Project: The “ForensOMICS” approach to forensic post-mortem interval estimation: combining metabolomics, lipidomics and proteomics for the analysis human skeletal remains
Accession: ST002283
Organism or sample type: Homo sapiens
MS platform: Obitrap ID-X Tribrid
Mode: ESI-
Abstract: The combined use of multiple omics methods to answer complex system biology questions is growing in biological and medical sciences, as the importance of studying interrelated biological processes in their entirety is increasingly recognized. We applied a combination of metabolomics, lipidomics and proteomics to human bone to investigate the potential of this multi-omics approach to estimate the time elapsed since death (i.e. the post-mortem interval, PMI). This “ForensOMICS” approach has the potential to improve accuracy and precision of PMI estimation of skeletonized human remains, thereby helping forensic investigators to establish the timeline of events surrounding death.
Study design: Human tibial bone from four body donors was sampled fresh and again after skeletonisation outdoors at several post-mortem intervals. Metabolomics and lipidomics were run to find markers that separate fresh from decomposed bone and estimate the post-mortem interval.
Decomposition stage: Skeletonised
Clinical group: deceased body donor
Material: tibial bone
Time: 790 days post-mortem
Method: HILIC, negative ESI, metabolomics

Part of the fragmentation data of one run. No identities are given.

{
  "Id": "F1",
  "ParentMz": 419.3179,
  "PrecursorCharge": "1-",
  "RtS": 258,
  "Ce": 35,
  "mz_values": [77.9048,84.0962,88.0436,89.0238,112.9482,127.1439,128.9606,148.9562,216.9430,357.2830],
  "intensity_values": [26,22,24,100,24,23,26,31,27,29]
}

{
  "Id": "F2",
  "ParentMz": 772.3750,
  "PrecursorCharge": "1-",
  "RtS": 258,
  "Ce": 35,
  "mz_values": [98.0521,100.9330,101.8902,103.8688,107.0996,111.0632,115.9201,150.0254,158.9748,167.8579,177.0286,593.2435,594.3818,726.4813],
  "intensity_values": [23,82,21,25,22,24,32,34,100,37,32,51,85,63]
}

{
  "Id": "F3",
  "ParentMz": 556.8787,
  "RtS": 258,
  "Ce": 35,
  "mz_values": [85.0938,100.0126,148.9561,166.0326,167.1194,180.8966,284.9314,311.1873],
  "intensity_values": [56,63,80,71,73,66,100,80]
}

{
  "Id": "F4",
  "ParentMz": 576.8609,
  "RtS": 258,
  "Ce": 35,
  "mz_values": [74.0323,111.0879,174.9553,203.1306,227.0952,304.9126,307.6732,310.6884,348.3067],
  "intensity_values": [23,22,56,22,26,100,28,26,23]
}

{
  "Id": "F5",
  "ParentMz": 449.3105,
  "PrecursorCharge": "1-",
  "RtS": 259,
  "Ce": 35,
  "mz_values": [115.8707,137.1428,314.2598,337.3468,383.3517,393.2638],
  "intensity_values": [20,22,21,47,100,19]
}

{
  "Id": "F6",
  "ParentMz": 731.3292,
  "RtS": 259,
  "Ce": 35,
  "mz_values": [100.9337,101.1027,118.9925,254.9174,322.9048,437.0451,462.1398,595.3868,685.4393,706.7908],
  "intensity_values": [51,40,36,41,57,42,39,53,100,42]
}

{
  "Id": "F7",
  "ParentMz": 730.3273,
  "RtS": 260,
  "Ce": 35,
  "mz_values": [94.9714,100.8881,100.9335,121.1527,462.2872,552.3380,594.3834,684.4368,690.9280,702.3409],
  "intensity_values": [22,22,35,22,100,47,47,69,23,21]
}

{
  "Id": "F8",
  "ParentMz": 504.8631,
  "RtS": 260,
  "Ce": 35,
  "mz_values": [114.0102,125.0672,131.9266,151.1612,164.9267,165.0667,174.9556,195.2053,238.8878,238.9009,300.9014,408.1756,426.9709],
  "intensity_values": [47,51,45,42,93,42,100,44,43,49,52,55,44]
}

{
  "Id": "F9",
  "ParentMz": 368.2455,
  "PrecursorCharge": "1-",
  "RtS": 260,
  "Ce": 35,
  "mz_values": [89.8841,199.0444,224.0758,268.0652,324.0919],
  "intensity_values": [16,22,61,26,100]
}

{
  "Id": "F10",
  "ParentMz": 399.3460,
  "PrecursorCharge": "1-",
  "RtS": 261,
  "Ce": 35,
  "mz_values": [83.0061,109.0590,158.0498,194.0353,225.2616,249.7391,399.3462],
  "intensity_values": [8,9,7,7,7,7,100]
}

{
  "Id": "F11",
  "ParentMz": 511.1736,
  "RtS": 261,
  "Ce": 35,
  "mz_values": [102.9563,112.9852,238.9305,247.1169,252.0367,289.2519,315.0612,333.0710,367.9012,465.1674,497.9619],
  "intensity_values": [67,39,52,28,28,30,35,81,28,100,31]
}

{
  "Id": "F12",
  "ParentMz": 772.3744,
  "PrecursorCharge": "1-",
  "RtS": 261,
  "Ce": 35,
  "mz_values": [91.8870,94.0666,100.9330,104.0086,115.9201,118.0670,137.8403,155.1844,158.9745,243.9952,271.9232,337.6519,340.9617,382.8634,386.2332,462.2848,594.3818,718.6805],
  "intensity_values": [16,18,59,26,48,25,30,25,100,35,31,32,34,37,35,48,87,35]
}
